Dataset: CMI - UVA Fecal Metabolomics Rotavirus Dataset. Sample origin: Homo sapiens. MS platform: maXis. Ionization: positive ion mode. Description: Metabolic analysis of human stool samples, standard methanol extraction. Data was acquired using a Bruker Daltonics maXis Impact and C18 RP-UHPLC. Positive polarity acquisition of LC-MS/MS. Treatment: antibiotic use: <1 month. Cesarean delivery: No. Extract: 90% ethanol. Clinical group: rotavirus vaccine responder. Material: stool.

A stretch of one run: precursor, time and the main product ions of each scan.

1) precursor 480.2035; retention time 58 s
pk 91.0527 2
pk 103.0542 5
pk 120.0809 100
pk 121.0847 6
pk 131.0504 5
pk 149.0552 3
pk 159.1141 2
pk 166.0868 66
pk 167.0900 12
pk 316.1349 3

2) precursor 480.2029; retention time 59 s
pk 103.0519 3
pk 104.0476 3
pk 120.0816 100
pk 121.0837 13
pk 131.0495 3
pk 149.0594 6
pk 162.1132 2
pk 166.0872 94
pk 167.0892 7
pk 212.9984 3
pk 273.0134 2

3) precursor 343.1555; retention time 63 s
pk 105.0338 69
pk 120.0821 47
pk 129.1007 9
pk 131.0493 9
pk 138.0544 10
pk 163.0776 100
pk 164.0824 12
pk 166.0883 55
pk 167.0886 20
pk 188.8374 8
pk 190.0422 9
pk 190.0967 9
pk 192.1241 9
pk 207.1405 13
pk 214.1122 8
pk 260.0027 9
pk 266.0120 17
pk 298.1310 10

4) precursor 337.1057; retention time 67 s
pk 84.0431 4
pk 120.0803 22
pk 149.0591 9
pk 158.0120 4
pk 160.0620 5
pk 163.0777 5
pk 166.0891 17
pk 180.0850 4
pk 191.0826 5
pk 194.0706 4
pk 204.0390 7
pk 219.0766 3
pk 254.8911 4
pk 264.9883 5
pk 299.1537 4
pk 301.1084 4
pk 309.0645 4
pk 337.1070 100

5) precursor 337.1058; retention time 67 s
pk 91.0513 7
pk 120.0828 58
pk 144.0839 13
pk 145.0702 10
pk 166.0905 38
pk 188.0613 7
pk 204.0342 8
pk 204.0838 7
pk 214.1147 10
pk 216.1051 10
pk 222.0449 8
pk 226.0483 7
pk 264.0121 7
pk 275.1581 9
pk 291.0529 9
pk 295.1048 12
pk 319.1492 8
pk 337.1075 100

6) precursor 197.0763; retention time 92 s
pk 79.0126 13
pk 99.0438 7
pk 106.0286 52
pk 107.0436 7
pk 115.0140 10
pk 115.0341 100
pk 121.0665 8
pk 144.9621 8
pk 146.0634 8
pk 147.0463 19
pk 149.1101 8
pk 156.0546 30
pk 165.0411 13
pk 169.0629 7
pk 177.0713 8
pk 179.0907 11
pk 181.1016 21
pk 193.0403 20

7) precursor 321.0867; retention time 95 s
pk 84.9599 39
pk 102.9690 24
pk 111.0125 19
pk 121.0631 38
pk 129.0252 23
pk 146.0864 23
pk 147.0079 17
pk 175.0294 21
pk 193.0370 24
pk 201.0803 20
pk 203.0226 43
pk 211.0480 41
pk 221.0351 100
pk 222.0372 26
pk 265.0987 64
pk 266.0970 17
pk 293.0957 98
pk 311.1066 46

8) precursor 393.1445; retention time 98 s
pk 129.0230 20
pk 133.0500 26
pk 149.0243 15
pk 175.0355 13
pk 176.0322 17
pk 193.0388 17
pk 211.0518 24
pk 217.1555 13
pk 219.0968 18
pk 247.0821 20
pk 265.0938 82
pk 266.1042 32
pk 275.0406 15
pk 283.1135 15
pk 288.0194 13
pk 293.0919 100
pk 311.1043 72
pk 312.1026 16

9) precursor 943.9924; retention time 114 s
pk 138.0527 5
pk 163.9684 5
pk 175.0399 4
pk 368.0750 5
pk 390.0516 6
pk 408.1715 4
pk 416.7163 6
pk 439.1997 4
pk 454.8813 4
pk 495.9520 6
pk 539.0379 4
pk 587.0125 5
pk 594.8625 4
pk 636.9604 4
pk 680.1325 4
pk 737.9323 3
pk 800.6197 4
pk 943.9890 100

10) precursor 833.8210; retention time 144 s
pk 84.0460 5
pk 126.0544 25
pk 127.0393 5
pk 127.0600 7
pk 138.0552 39
pk 139.0585 5
pk 144.0666 17
pk 145.0706 3
pk 168.0660 22
pk 169.0689 5
pk 186.0766 15
pk 204.0871 100
pk 205.0893 14
pk 366.1425 7
pk 425.1809 3
pk 569.2161 11
pk 587.2350 4
pk 732.2716 3

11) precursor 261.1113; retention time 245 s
pk 81.9618 7
pk 89.0222 12
pk 100.0358 5
pk 105.0400 5
pk 105.0788 4
pk 107.0880 6
pk 143.9416 4
pk 145.0860 5
pk 145.9003 4
pk 148.0767 5
pk 159.1156 5
pk 170.0955 5
pk 180.1419 5
pk 191.0951 5
pk 208.1127 6
pk 210.1542 4
pk 233.1135 4
pk 261.1077 100

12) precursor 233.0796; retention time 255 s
pk 100.0292 11
pk 108.0879 9
pk 110.0603 8
pk 119.0916 7
pk 121.0680 9
pk 125.0575 9
pk 146.9599 7
pk 150.9444 7
pk 153.0138 8
pk 155.1001 7
pk 157.1228 10
pk 159.0329 10
pk 179.0036 8
pk 180.0189 7
pk 184.0831 8
pk 220.0944 8
pk 224.1257 19
pk 233.0826 100

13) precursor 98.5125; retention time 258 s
pk 87.0045 33
pk 96.0105 100

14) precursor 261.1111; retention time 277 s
pk 119.0860 100
pk 123.0774 87
pk 127.0061 80
pk 147.0293 28
pk 147.1434 41
pk 152.0107 41
pk 162.0687 76
pk 172.1206 80
pk 179.1058 50
pk 185.9901 70
pk 209.1924 78
pk 210.9361 91
pk 212.0579 87

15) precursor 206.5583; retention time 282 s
pk 77.0345 5
pk 78.0439 2
pk 85.0627 4
pk 105.0342 100
pk 106.0392 3
pk 106.8684 3
pk 147.9806 4
pk 150.1292 4
pk 160.9921 9
pk 163.9875 4
pk 179.0091 8
pk 182.9762 6
pk 184.0095 6
pk 195.0511 4
pk 197.0114 18
pk 197.9842 2
pk 197.9975 3

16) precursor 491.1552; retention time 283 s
pk 105.0337 30
pk 106.0373 3
pk 149.0608 22
pk 150.0635 2
pk 160.9922 9
pk 179.0020 9
pk 197.0133 9
pk 215.0234 7
pk 334.0981 100
pk 335.0993 11
pk 475.1095 4

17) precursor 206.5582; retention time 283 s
pk 77.0384 10
pk 78.0406 5
pk 81.0312 5
pk 84.9631 4
pk 87.0455 5
pk 95.0485 5
pk 105.0339 100
pk 106.0367 8
pk 147.9836 9
pk 160.9917 12
pk 165.9930 7
pk 179.0030 14
pk 184.0031 9
pk 195.0135 5
pk 195.0529 12
pk 195.9448 5
pk 197.0127 27
pk 204.0642 7

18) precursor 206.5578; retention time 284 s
pk 77.0404 5
pk 100.9907 4
pk 105.0335 100
pk 106.0369 9
pk 107.0377 4
pk 108.0639 4
pk 117.1575 4
pk 148.0683 3
pk 150.0716 3
pk 160.9917 20
pk 162.9793 4
pk 171.0149 3
pk 178.9985 13
pk 197.0105 15
pk 197.9832 3
pk 198.0102 5
pk 200.9884 4
pk 201.0835 5

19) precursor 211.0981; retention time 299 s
pk 77.0405 14
pk 86.0962 15
pk 90.9035 15
pk 95.0469 11
pk 105.0334 100
pk 106.0372 10
pk 139.0378 7
pk 149.0597 72
pk 150.0671 12
pk 154.0178 5
pk 167.1105 11
pk 181.0422 14
pk 186.9675 13
pk 186.9904 14
pk 193.0192 12
pk 193.1295 13
pk 194.1602 10

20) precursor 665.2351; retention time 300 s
pk 89.0593 8
pk 109.1021 3
pk 121.1014 3
pk 149.0905 3
pk 177.1201 4
pk 212.0496 3
pk 231.2218 3
pk 302.7635 2
pk 337.1076 64
pk 338.1111 13
pk 339.1046 3
pk 351.1213 100
pk 352.1166 13
pk 353.1358 3
pk 385.1664 2
pk 584.2704 2
pk 662.3797 3
pk 663.3931 5

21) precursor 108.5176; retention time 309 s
pk 77.9991 55
pk 82.0714 28
pk 87.0036 100
pk 96.0127 28
pk 96.0311 21
pk 105.0149 77

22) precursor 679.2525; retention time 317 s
pk 163.0783 2
pk 337.1066 100
pk 337.2061 2
pk 338.1101 24
pk 339.1055 3
pk 365.0828 4
pk 365.1367 67
pk 366.1411 19
pk 367.1456 3
pk 585.0560 2
pk 677.4338 2

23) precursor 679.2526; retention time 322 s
pk 105.0337 3
pk 149.0597 3
pk 163.0764 5
pk 319.1945 6
pk 320.1962 3
pk 337.1053 50
pk 337.2037 8
pk 338.1093 13
pk 355.2163 6
pk 365.1365 100
pk 366.1395 19
pk 677.3149 2

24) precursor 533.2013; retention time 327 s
pk 99.0799 3
pk 105.0334 55
pk 106.0371 4
pk 149.0610 6
pk 160.9916 11
pk 163.0762 41
pk 164.0795 5
pk 179.0032 8
pk 197.0125 9
pk 215.0240 7
pk 301.1110 23
pk 319.0550 3
pk 362.1292 100
pk 363.1309 11
pk 399.1119 7
pk 503.1383 16
pk 504.1414 8
pk 521.1456 4

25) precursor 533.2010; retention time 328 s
pk 105.0336 35
pk 106.0354 2
pk 149.0599 4
pk 160.9911 7
pk 163.0758 22
pk 164.0825 3
pk 179.0001 8
pk 197.0137 4
pk 215.0243 7
pk 301.1097 21
pk 362.1288 100
pk 363.1317 8
pk 381.1020 2
pk 399.1156 6
pk 503.1369 10
pk 504.1452 4
pk 521.1524 4

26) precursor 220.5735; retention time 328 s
pk 77.0381 10
pk 79.0532 5
pk 83.9625 4
pk 100.9912 4
pk 105.0337 100
pk 106.0366 13
pk 145.0117 4
pk 148.9735 4
pk 155.0002 4
pk 160.9881 18
pk 164.9819 4
pk 168.9800 4
pk 179.0044 19
pk 197.0140 24
pk 209.0664 5
pk 215.0232 9
pk 216.9855 4
pk 218.0689 4

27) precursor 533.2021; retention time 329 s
pk 89.0584 3
pk 105.0334 40
pk 106.0376 6
pk 160.9919 11
pk 163.0757 43
pk 179.0019 12
pk 197.0126 11
pk 215.0229 8
pk 249.0993 2
pk 261.0805 3
pk 301.1106 28
pk 362.1292 100
pk 363.1339 10
pk 399.1155 7
pk 503.1376 11
pk 504.1492 3
pk 521.1476 7
pk 522.1549 3

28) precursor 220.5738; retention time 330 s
pk 77.0380 4
pk 95.0499 3
pk 105.0336 100
pk 106.0314 4
pk 112.9916 4
pk 150.9880 3
pk 153.9908 5
pk 160.9905 9
pk 161.9620 3
pk 163.0765 17
pk 164.1295 3
pk 179.0003 11
pk 180.0049 4
pk 188.0942 3
pk 197.0149 17
pk 198.0158 4
pk 202.0171 3
pk 215.0222 12

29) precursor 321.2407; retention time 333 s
pk 79.0530 9
pk 83.0859 15
pk 90.0577 11
pk 101.0228 9
pk 105.0691 8
pk 115.0757 8
pk 121.1006 7
pk 133.1005 9
pk 146.1010 7
pk 165.0090 11
pk 225.1448 7
pk 237.1131 10
pk 248.9945 9
pk 259.0844 8
pk 264.2418 8
pk 271.1183 7
pk 319.2155 11
pk 321.2417 100

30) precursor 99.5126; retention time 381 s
pk 84.9446 4
pk 87.0065 17
pk 88.0056 12
pk 96.0089 34
pk 97.0107 100

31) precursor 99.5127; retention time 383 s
pk 87.0041 12
pk 88.0060 45
pk 89.0005 14
pk 96.0100 4
pk 97.0098 100

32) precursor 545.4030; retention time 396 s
pk 97.1002 10
pk 101.0589 6
pk 109.0682 5
pk 127.1170 5
pk 151.0779 4
pk 155.1053 4
pk 227.1337 6
pk 235.1032 5
pk 245.1359 7
pk 253.2513 4
pk 375.1809 6
pk 388.1930 5
pk 507.5040 4
pk 514.3146 5
pk 526.3914 5
pk 542.3415 6
pk 542.4564 5
pk 545.4066 100

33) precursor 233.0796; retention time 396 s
pk 84.0439 57
pk 98.0599 75
pk 106.0402 50
pk 119.9675 98
pk 127.9222 77
pk 135.9316 100
pk 148.9801 32
pk 149.0047 73
pk 168.9563 45
pk 178.9914 61
pk 214.9332 84

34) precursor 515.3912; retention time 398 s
pk 109.0995 4
pk 111.0800 6
pk 115.0546 4
pk 121.0996 4
pk 122.1034 4
pk 135.0803 5
pk 141.0891 4
pk 148.1025 4
pk 175.1459 4
pk 183.0654 5
pk 209.1545 4
pk 282.2289 4
pk 320.8956 4
pk 402.8619 5
pk 456.1717 4
pk 513.3338 4
pk 513.3657 7
pk 515.3914 100

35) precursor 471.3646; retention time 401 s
pk 85.9376 6
pk 94.0652 9
pk 113.0164 6
pk 135.1152 9
pk 137.0631 8
pk 144.0915 8
pk 165.0953 7
pk 174.9919 7
pk 175.1461 7
pk 201.0170 6
pk 207.1678 6
pk 244.1401 6
pk 311.2385 8
pk 415.2171 7
pk 419.9358 6
pk 437.3419 9
pk 469.3321 8
pk 471.3630 100

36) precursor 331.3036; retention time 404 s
pk 95.0493 12
pk 101.0445 9
pk 105.0325 18
pk 113.1319 12
pk 115.9693 13
pk 126.9713 10
pk 136.0248 10
pk 149.0572 100
pk 191.1428 13
pk 193.0800 9
pk 199.0674 10
pk 206.9720 9
pk 209.1608 9
pk 210.1095 9
pk 218.8660 12
pk 248.8137 9
pk 258.8679 11
pk 285.8476 9

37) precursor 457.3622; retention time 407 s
pk 95.0847 19
pk 109.1045 12
pk 117.0685 17
pk 125.0638 14
pk 133.0986 16
pk 145.1048 23
pk 150.1017 11
pk 157.1046 21
pk 174.9640 12
pk 175.1134 12
pk 175.1453 15
pk 197.1303 15
pk 342.8312 13
pk 421.3509 72
pk 422.3530 37
pk 439.3601 45
pk 440.3723 38
pk 455.3498 100

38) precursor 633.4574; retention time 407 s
pk 163.0847 5
pk 165.0885 3
pk 167.0884 5
pk 172.1183 4
pk 173.0708 4
pk 177.1135 5
pk 185.0931 3
pk 202.0895 5
pk 207.7952 4
pk 245.0867 4
pk 264.2681 3
pk 282.0920 4
pk 320.2420 4
pk 337.1020 3
pk 496.6927 3
pk 510.2670 5
pk 631.4243 8
pk 633.4557 100

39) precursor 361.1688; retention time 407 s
pk 79.0184 24
pk 105.0312 59
pk 122.9777 19
pk 140.9836 42
pk 143.0043 26
pk 150.9986 22
pk 159.0192 26
pk 160.1236 19
pk 163.0742 100
pk 164.0754 32
pk 169.0119 20
pk 187.9791 18
pk 205.0532 28
pk 207.0074 22
pk 223.0218 25
pk 306.1148 21
pk 318.9357 18
pk 359.1782 20

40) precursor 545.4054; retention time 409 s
pk 89.0620 5
pk 121.0691 3
pk 133.0841 3
pk 134.0896 3
pk 142.9772 3
pk 263.0497 5
pk 337.1074 8
pk 359.2210 4
pk 365.1367 3
pk 431.2439 6
pk 432.2360 5
pk 449.9799 3
pk 485.3470 3
pk 487.2934 6
pk 488.3031 4
pk 506.3945 3
pk 537.0647 3
pk 545.4031 100

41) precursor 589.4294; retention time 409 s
pk 85.1023 4
pk 133.0972 4
pk 151.1176 4
pk 185.1114 4
pk 186.9999 4
pk 196.1096 5
pk 205.0279 5
pk 219.0527 6
pk 219.1850 4
pk 237.1173 4
pk 249.1190 4
pk 249.1806 5
pk 270.0855 4
pk 332.2382 4
pk 479.5403 5
pk 569.3859 7
pk 587.3897 10
pk 589.4317 100

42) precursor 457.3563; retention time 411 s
pk 105.0713 10
pk 110.1056 5
pk 121.0976 7
pk 123.1185 6
pk 147.0857 6
pk 147.1135 7
pk 149.1312 7
pk 171.1160 8
pk 177.1289 5
pk 191.1827 8
pk 229.2121 7
pk 243.1796 8
pk 271.1525 9
pk 364.9618 6
pk 423.7263 6
pk 439.3232 5
pk 439.3587 9
pk 457.3528 100

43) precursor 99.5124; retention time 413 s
pk 79.0024 16
pk 82.0649 7
pk 83.9980 9
pk 88.0027 32
pk 89.0071 7
pk 96.0111 7
pk 97.0091 100
pk 97.0325 3

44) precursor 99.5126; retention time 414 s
pk 78.9874 5
pk 78.9998 8
pk 79.9964 8
pk 86.9977 8
pk 88.0037 25
pk 89.0022 13
pk 93.0016 10
pk 97.0097 100
pk 98.0046 22

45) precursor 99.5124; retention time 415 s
pk 78.9995 18
pk 88.0043 96
pk 92.9423 5
pk 97.0102 100
pk 98.0085 32

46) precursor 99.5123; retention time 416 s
pk 82.0652 8
pk 84.9405 5
pk 88.0043 63
pk 89.0004 11
pk 97.0113 100
pk 98.0057 9

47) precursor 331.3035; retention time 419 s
pk 99.0618 21
pk 122.1193 15
pk 131.0872 12
pk 137.0578 13
pk 149.0615 100
pk 150.0680 15
pk 151.9437 14
pk 175.1512 10
pk 184.8927 13
pk 224.8557 15
pk 265.8891 11
pk 267.2120 12
pk 271.0491 11
pk 283.2490 12
pk 300.2193 11
pk 308.8896 12
pk 311.2102 10
pk 329.1965 14

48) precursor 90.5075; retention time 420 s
pk 78.9977 34
pk 84.9945 11
pk 88.0034 100

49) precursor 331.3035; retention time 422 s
pk 81.0706 13
pk 91.9640 14
pk 92.0554 12
pk 95.0164 15
pk 97.0246 22
pk 99.0624 16
pk 101.0440 13
pk 103.0564 14
pk 131.0907 11
pk 149.0591 100
pk 179.9521 16
pk 223.1337 16
pk 231.0142 14
pk 254.0782 17
pk 276.9613 21
pk 299.2609 11
pk 308.8796 14
pk 313.2882 16

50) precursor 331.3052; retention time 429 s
pk 75.0270 12
pk 92.9311 8
pk 105.0324 16
pk 117.0753 8
pk 120.9779 7
pk 131.0908 14
pk 147.0866 6
pk 149.0608 100
pk 157.1038 7
pk 200.8602 6
pk 207.1278 13
pk 262.9966 10
pk 271.0089 7
pk 285.2524 13
pk 308.8994 12
pk 309.1172 7
pk 313.2876 17
pk 331.3011 18

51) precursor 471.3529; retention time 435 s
pk 83.0851 66
pk 133.0973 72
pk 165.0935 46
pk 175.1499 57
pk 191.1845 63
pk 206.0226 54
pk 218.1975 78
pk 248.2294 49
pk 267.0536 59
pk 267.1293 52
pk 268.1380 51
pk 278.8814 47
pk 303.1976 51
pk 309.2719 51
pk 411.3199 100
pk 425.3372 53
pk 453.3374 66
pk 469.3547 66

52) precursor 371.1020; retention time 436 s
pk 77.0050 24
pk 95.0171 20
pk 97.0999 28
pk 116.0769 16
pk 149.0478 20
pk 213.0365 13
pk 267.0000 17
pk 267.9988 13
pk 285.0118 72
pk 286.0115 29
pk 299.0594 24
pk 305.0219 14
pk 331.3026 65
pk 332.3041 19
pk 355.0705 100
pk 356.0728 27
pk 357.0465 18
pk 369.2134 14

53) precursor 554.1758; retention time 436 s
pk 191.0003 38
pk 207.0325 66
pk 209.0170 33
pk 210.0112 34
pk 223.0656 86
pk 224.0644 36
pk 225.0436 71
pk 225.0722 32
pk 226.0432 26
pk 227.0195 34
pk 268.9853 28
pk 281.0551 45
pk 285.0092 43
pk 299.0677 62
pk 300.0583 29
pk 355.0704 96
pk 371.1030 100
pk 373.1036 24

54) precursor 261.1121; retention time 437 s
pk 91.0521 13
pk 113.0804 12
pk 117.9653 11
pk 154.9804 16
pk 170.9252 6
pk 176.1237 7
pk 178.9871 11
pk 183.0023 15
pk 192.8749 12
pk 210.8913 12
pk 213.0912 17
pk 215.0259 15
pk 218.8898 10
pk 221.0823 15
pk 230.8776 8
pk 251.9150 7
pk 257.9064 15
pk 261.1118 100

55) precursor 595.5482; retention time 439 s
pk 75.0228 6
pk 77.0047 5
pk 81.0699 5
pk 87.0263 5
pk 93.0717 7
pk 111.1200 5
pk 113.0768 6
pk 121.0990 11
pk 131.0873 8
pk 147.0815 5
pk 185.1021 5
pk 253.1916 5
pk 299.0652 5
pk 339.3109 5
pk 412.3668 5
pk 495.1145 5
pk 577.5389 10
pk 595.5469 100

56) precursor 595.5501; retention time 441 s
pk 75.0258 8
pk 77.0051 7
pk 84.0879 5
pk 97.0632 6
pk 99.0630 7
pk 109.1008 5
pk 117.0730 7
pk 131.0894 6
pk 173.0958 6
pk 195.1059 10
pk 302.1238 5
pk 338.1112 5
pk 344.2743 6
pk 470.2608 5
pk 577.5391 12
pk 578.5492 5
pk 593.4146 8
pk 595.5519 100

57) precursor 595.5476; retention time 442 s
pk 81.0706 19
pk 95.0848 11
pk 121.0362 9
pk 135.0874 8
pk 135.1155 9
pk 139.9873 8
pk 173.0075 15
pk 189.0012 13
pk 297.0554 8
pk 305.8968 8
pk 310.3240 8
pk 319.0485 8
pk 325.2783 8
pk 337.1035 14
pk 577.5394 13
pk 578.5436 14
pk 593.4198 9
pk 595.5529 100

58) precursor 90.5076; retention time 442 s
pk 84.9966 100
pk 88.0045 98

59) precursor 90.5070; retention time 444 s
pk 78.9997 23
pk 79.9963 29
pk 88.0049 100

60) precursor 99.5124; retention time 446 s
pk 79.0026 12
pk 79.0750 2
pk 79.9957 10
pk 84.9472 4
pk 88.0046 47
pk 88.9996 8
pk 97.0098 100
pk 98.0078 19
